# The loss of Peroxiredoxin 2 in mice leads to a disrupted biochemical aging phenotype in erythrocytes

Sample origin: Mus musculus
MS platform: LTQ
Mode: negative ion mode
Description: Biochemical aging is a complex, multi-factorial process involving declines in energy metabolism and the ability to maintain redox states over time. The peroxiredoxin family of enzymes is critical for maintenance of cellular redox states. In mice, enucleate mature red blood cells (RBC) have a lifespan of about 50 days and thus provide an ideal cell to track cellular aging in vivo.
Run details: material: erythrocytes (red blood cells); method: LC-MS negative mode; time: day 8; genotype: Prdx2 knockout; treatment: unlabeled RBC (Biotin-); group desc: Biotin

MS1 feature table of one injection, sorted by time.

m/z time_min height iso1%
358.8 3.59 1.5e3 -
322.5 3.59 1.8e3 -
484.8 3.59 1.6e3 -
524.2 3.59 1.5e3 -
434.4 3.59 1.5e3 -
557.6 3.59 1.3e3 -
469.1 3.61 6.2e3 36
326.6 3.61 1.8e3 -
273.1 3.61 1.5e3 -
303.4 3.62 2.7e3 -
304.0 3.62 2.2e3 -
363.0 3.62 1.8e3 -
626.7 3.62 1.4e3 -
395.5 3.62 1.3e3 -
440.1 3.62 2.5e3 -
464.1 3.62 2.0e3 -
506.2 3.62 1.5e3 -
484.1 3.62 1.4e3 -
592.5 3.62 1.4e3 -
221.1 3.63 4.1e3 -
216.2 3.63 1.9e3 -
512.6 3.63 1.7e3 -
518.4 3.63 1.5e3 -
280.4 3.64 2.3e3 -
620.1 3.64 2.1e3 -
513.6 3.64 1.4e3 -
328.7 3.65 3.3e3 -
224.2 3.65 3.2e3 -
333.9 3.65 2.7e3 -
344.3 3.65 1.9e3 -
396.2 3.65 1.6e3 -
341.3 3.65 1.5e3 -
431.8 3.65 1.5e3 -
333.3 3.66 2.4e3 -
326.3 3.66 2.2e3 -
339.3 3.66 1.6e3 -
472.0 3.66 1.5e3 -
439.3 3.66 1.4e3 -
325.2 3.67 5.2e3 -
520.8 3.67 1.3e3 -
328.3 3.68 2.5e3 -
259.0 3.68 2.3e3 -
222.3 3.68 2.1e3 -
512.9 3.68 1.8e3 -
633.3 3.68 1.6e3 -
565.9 3.68 1.5e3 47
502.6 3.68 1.4e3 49
379.6 3.68 1.4e3 -
441.8 3.69 2.1e3 -
457.7 3.69 1.9e3 -
342.3 3.69 1.7e3 -
353.2 3.69 1.6e3 -
538.3 3.69 1.4e3 -
402.9 3.69 1.3e3 -
396.7 3.70 2.0e3 -
491.5 3.70 1.7e3 41
412.2 3.70 1.6e3 -
356.7 3.71 2.9e3 -
373.6 3.71 2.2e3 -
308.9 3.71 1.9e3 -
367.3 3.71 1.4e3 -
362.6 3.71 1.4e3 -
230.0 3.71 3.3e3 -
456.8 3.71 1.6e3 -
416.9 3.71 1.4e3 -
667.2 3.71 1.4e3 -
595.3 3.71 1.3e3 -
504.4 3.72 1.3e3 -
350.5 3.73 2.5e3 -
571.3 3.73 1.8e3 -
252.3 3.73 1.6e3 -
474.6 3.73 1.4e3 -
122.4 3.74 1.2e4 -
418.3 3.74 3.0e3 -
329.5 3.74 1.8e3 -
500.7 3.74 1.8e3 -
266.4 3.74 1.8e3 -
464.8 3.74 1.7e3 -
247.0 3.75 2.0e3 -
446.9 3.75 3.5e3 -
326.9 3.75 3.2e3 -
439.6 3.75 1.4e3 -
313.0 3.76 2.5e3 -
434.2 3.76 1.8e3 -
340.7 3.76 1.7e3 -
316.5 3.77 3.5e3 -
328.0 3.77 2.2e3 -
266.6 3.77 2.1e3 -
156.4 3.77 2.1e3 -
538.9 3.77 1.7e3 -
374.4 3.77 1.4e3 -
455.4 3.77 1.4e3 -
385.0 3.77 1.3e3 -
343.0 3.78 2.3e3 -
234.2 3.78 1.7e3 -
302.0 3.78 1.4e3 -
418.0 3.78 2.0e3 -
303.0 3.78 2.0e3 -
329.9 3.78 1.5e3 -
362.3 3.78 1.4e3 -
683.1 3.78 1.4e3 -
386.1 3.78 1.3e3 -
312.2 3.79 3.1e3 -
363.2 3.79 2.3e3 -
459.6 3.79 1.7e3 -
352.8 3.79 1.7e3 -
430.7 3.79 1.5e3 -
301.0 3.80 6.3e3 -
590.1 3.80 2.5e3 45
400.9 3.80 2.3e3 -
418.8 3.80 2.1e3 -
502.2 3.80 1.7e3 -
338.5 3.80 1.5e3 -
554.1 3.80 1.5e3 -
526.2 3.80 1.4e3 -
204.1 3.81 3.3e3 -
300.3 3.81 1.9e3 -
332.8 3.81 1.6e3 -
503.3 3.81 1.5e3 -
597.3 3.81 1.5e3 -
455.8 3.81 1.3e3 -
312.5 3.81 3.7e3 -
313.5 3.81 2.6e3 -
250.2 3.81 2.4e3 -
344.0 3.81 2.0e3 -
262.2 3.81 1.9e3 -
344.9 3.81 1.7e3 -
523.3 3.81 1.6e3 -
601.5 3.81 1.6e3 56
549.2 3.81 1.4e3 -
272.4 3.82 2.0e3 -
235.1 3.82 1.6e3 -
540.5 3.82 1.6e3 -
406.8 3.82 1.6e3 -
504.5 3.82 1.4e3 -
604.5 3.82 1.4e3 -
500.3 3.83 1.8e3 -
252.7 3.83 1.7e3 -
417.4 3.83 1.6e3 -
513.4 3.83 1.3e3 -
599.2 3.84 1.9e3 -
332.5 3.84 1.8e3 -
403.1 3.84 1.6e3 44
456.8 3.84 1.4e3 -
258.8 3.84 2.2e3 -
249.2 3.84 2.0e3 -
518.9 3.84 1.7e3 -
424.5 3.84 1.6e3 -
754.1 3.84 1.6e3 42
386.9 3.84 1.6e3 -
394.5 3.84 1.4e3 -
407.9 3.84 1.3e3 -
400.2 3.84 1.3e3 -
426.6 3.85 1.9e3 -
434.4 3.85 1.7e3 -
323.8 3.85 1.5e3 -
501.4 3.86 1.5e3 -
273.0 3.87 2.6e3 -
328.2 3.87 2.4e3 -
442.7 3.87 1.9e3 -
419.5 3.87 1.4e3 -
521.7 3.87 1.3e3 -
314.1 3.88 1.5e3 -
574.0 3.88 1.4e3 -
512.6 3.88 1.4e3 -
815.8 3.88 1.3e3 -
430.7 3.88 1.3e3 -
440.4 3.89 2.9e3 -
483.7 3.89 1.6e3 -
412.3 3.89 1.5e3 -
433.9 3.89 1.5e3 -
413.5 3.89 1.4e3 -
382.4 3.89 1.3e3 -
315.0 3.90 1.8e3 -
339.1 3.90 1.4e3 -
226.2 3.90 1.9e3 -
156.3 3.91 3.5e3 -
418.0 3.91 1.9e3 -
536.6 3.91 1.5e3 -
447.0 3.91 1.5e3 -
502.2 3.91 1.4e3 -
132.2 3.92 6.1e3 -
328.6 3.92 2.8e3 -
456.3 3.92 1.6e3 -
472.6 3.92 1.5e3 -
444.6 3.92 1.4e3 -
480.5 3.92 1.4e3 -
264.7 3.93 2.3e3 -
309.1 3.93 2.0e3 -
448.6 3.93 1.8e3 -
268.3 3.93 1.4e3 -
506.1 3.93 1.3e3 -
267.0 3.93 3.3e3 -
478.2 3.93 2.0e3 -
468.9 3.93 1.5e3 -
331.7 3.93 1.4e3 -
584.5 3.93 1.4e3 -
497.0 3.93 1.3e3 -
378.7 3.94 1.9e3 -
252.0 3.94 1.7e3 -
429.3 3.94 1.5e3 -
540.2 3.94 1.4e3 53
410.8 3.94 1.4e3 -
202.3 3.95 5.2e3 -
346.3 3.95 2.0e3 -
460.8 3.95 1.7e3 -
436.3 3.95 1.6e3 -
342.5 3.95 1.5e3 -
358.8 3.95 1.4e3 -
345.1 3.96 3.5e3 -
478.8 3.96 2.1e3 -
624.3 3.96 1.4e3 -
242.2 3.97 1.4e4 -
271.2 3.97 2.8e3 -
303.5 3.97 2.1e3 -
267.3 3.97 2.0e3 -
302.3 3.97 1.6e3 -
298.2 3.97 7.0e3 32
518.3 3.97 1.9e3 -
265.1 3.97 1.5e3 -
412.8 3.97 1.3e3 -
258.8 3.98 3.2e3 -
517.6 3.98 2.0e3 -
586.4 3.98 1.7e3 -
489.2 3.98 1.5e3 -
386.8 3.98 1.5e3 -
428.3 3.98 1.4e3 -
406.9 3.98 1.4e3 -
557.7 3.98 1.3e3 -
677.7 3.98 1.3e3 -
434.4 3.99 2.3e3 -
328.1 3.99 2.3e3 -
264.3 3.99 2.1e3 -
502.0 3.99 1.9e3 -
237.1 3.99 1.7e3 -
451.2 3.99 1.4e3 -
250.8 4.00 6.6e3 -
625.6 4.00 1.4e3 -
470.7 4.00 1.4e3 -
258.4 4.00 2.0e3 -
618.4 4.00 1.5e3 -
336.6 4.00 1.5e3 -
177.1 4.01 4.3e3 -
330.4 4.01 2.8e3 -
429.0 4.01 1.6e3 -
424.5 4.01 1.5e3 -
370.1 4.01 1.4e3 -
502.5 4.02 2.8e3 -
363.4 4.02 2.7e3 -
518.0 4.02 2.1e3 -
272.7 4.02 2.1e3 -
344.6 4.02 1.6e3 -
484.7 4.02 1.6e3 -
300.3 4.02 1.5e3 -
313.1 4.03 1.0e4 -
327.4 4.03 2.2e3 -
463.3 4.03 2.1e3 -
638.2 4.03 1.6e3 -
551.7 4.03 1.6e3 -
514.8 4.03 1.6e3 -
252.3 4.03 4.3e3 -
520.6 4.03 2.5e3 -
260.6 4.03 2.4e3 -
293.3 4.03 2.4e3 -
677.3 4.03 2.4e3 -
296.4 4.03 2.2e3 -
526.5 4.03 1.9e3 -
238.1 4.03 1.8e3 -
301.9 4.03 1.8e3 -
685.1 4.03 1.7e3 -
459.6 4.03 1.6e3 -
452.9 4.03 1.6e3 -
353.6 4.03 1.6e3 -
178.2 4.04 7.1e3 -
589.0 4.04 4.8e3 -
333.6 4.04 4.2e3 -
372.9 4.04 4.2e3 21
669.1 4.04 3.4e3 -
458.1 4.04 3.3e3 -
619.0 4.04 2.5e3 -
341.0 4.04 2.2e3 -
454.7 4.04 2.2e3 -
665.5 4.04 2.2e3 -
384.9 4.04 2.1e3 -
263.9 4.04 2.0e3 -
433.9 4.04 2.0e3 -
476.6 4.04 1.8e3 -
507.0 4.04 1.7e3 -
321.5 4.04 1.7e3 -
446.5 4.04 1.7e3 -
431.1 4.04 1.7e3 -
216.2 4.04 1.6e3 -
725.3 4.04 1.6e3 -
636.5 4.04 1.5e3 -
936.8 4.04 1.5e3 -
487.2 4.04 1.5e3 -
351.4 4.04 1.5e3 -
577.8 4.04 1.5e3 -
377.5 4.04 1.4e3 -
564.6 4.04 1.3e3 -
203.0 4.05 1.6e4 -
316.8 4.05 1.5e4 -
220.0 4.05 1.3e4 19
315.9 4.05 1.2e4 -
219.2 4.05 1.0e4 -
218.2 4.05 8.5e3 -
231.1 4.05 6.2e3 -
599.7 4.05 4.9e3 -
217.1 4.05 4.3e3 -
286.7 4.05 3.7e3 -
753.4 4.05 3.5e3 -
355.1 4.05 3.3e3 -
417.2 4.05 3.0e3 -
345.2 4.05 2.9e3 -
233.1 4.05 2.8e3 -
468.5 4.05 2.8e3 -
310.3 4.05 2.4e3 -
335.4 4.05 2.2e3 -
338.3 4.05 2.1e3 -
394.8 4.05 2.1e3 -
560.5 4.05 2.1e3 -
486.1 4.05 2.0e3 -
570.2 4.05 2.0e3 -
653.6 4.05 1.9e3 -
883.1 4.05 1.8e3 -
340.4 4.05 1.7e3 -
781.7 4.05 1.4e3 75
490.1 4.05 1.4e3 -
615.6 4.05 1.4e3 -
694.9 4.05 1.3e3 -
397.9 4.05 1.3e3 -
381.0 4.05 1.3e3 -
208.1 4.05 4.1e3 -
418.4 4.05 3.7e3 -
439.8 4.05 3.6e3 -
300.8 4.05 3.4e3 -
588.2 4.05 3.2e3 -
224.2 4.05 3.2e3 -
587.2 4.05 2.9e3 -
462.4 4.05 2.7e3 -
234.1 4.05 2.6e3 -
701.3 4.05 2.5e3 -
512.4 4.05 2.4e3 -
366.5 4.05 2.4e3 -
110.3 4.05 2.3e3 -
412.4 4.05 1.9e3 -
543.3 4.05 1.8e3 -
458.5 4.05 1.8e3 -
419.6 4.05 1.7e3 -
703.4 4.05 1.7e3 -
329.8 4.05 1.7e3 -
590.3 4.05 1.6e3 -
662.5 4.05 1.5e3 -
534.3 4.05 1.4e3 -
660.0 4.05 1.4e3 -
270.5 4.06 4.2e3 -
235.1 4.06 3.5e3 -
365.1 4.06 2.3e3 -
818.1 4.06 2.1e3 55
446.8 4.06 2.1e3 -
384.4 4.06 1.9e3 -
374.7 4.06 1.9e3 -
280.4 4.06 1.8e3 -
731.7 4.06 1.7e3 -
325.3 4.06 1.7e3 -
357.8 4.06 1.6e3 -
574.5 4.06 1.5e3 -
841.9 4.06 1.4e3 -
330.8 4.07 3.9e3 -
363.1 4.07 3.3e3 -
293.1 4.07 2.9e3 -
398.7 4.07 2.1e3 -
815.2 4.07 1.9e3 -
513.4 4.07 1.9e3 -
475.0 4.07 1.4e3 -
605.2 4.07 9.2e3 41
228.3 4.07 7.0e3 -
731.4 4.07 3.9e3 20
493.6 4.07 2.4e3 -
303.2 4.07 2.3e3 -
326.4 4.07 2.2e3 -
370.9 4.07 2.0e3 -
391.3 4.07 1.5e3 -
718.1 4.07 1.4e3 -
244.8 4.08 3.7e3 -
140.2 4.08 2.6e3 -
250.2 4.08 2.3e3 -
246.8 4.08 1.7e3 -
597.7 4.08 1.3e3 -
302.5 4.09 2.9e3 -
268.3 4.09 2.9e3 -
258.3 4.09 2.3e3 -
252.0 4.09 1.9e3 -
365.3 4.09 1.9e3 -
757.0 4.09 1.7e3 -
792.9 4.09 1.6e3 -
586.1 4.09 1.6e3 -
631.7 4.09 1.4e3 -
501.6 4.09 1.3e3 -
587.7 4.09 1.0e4 -
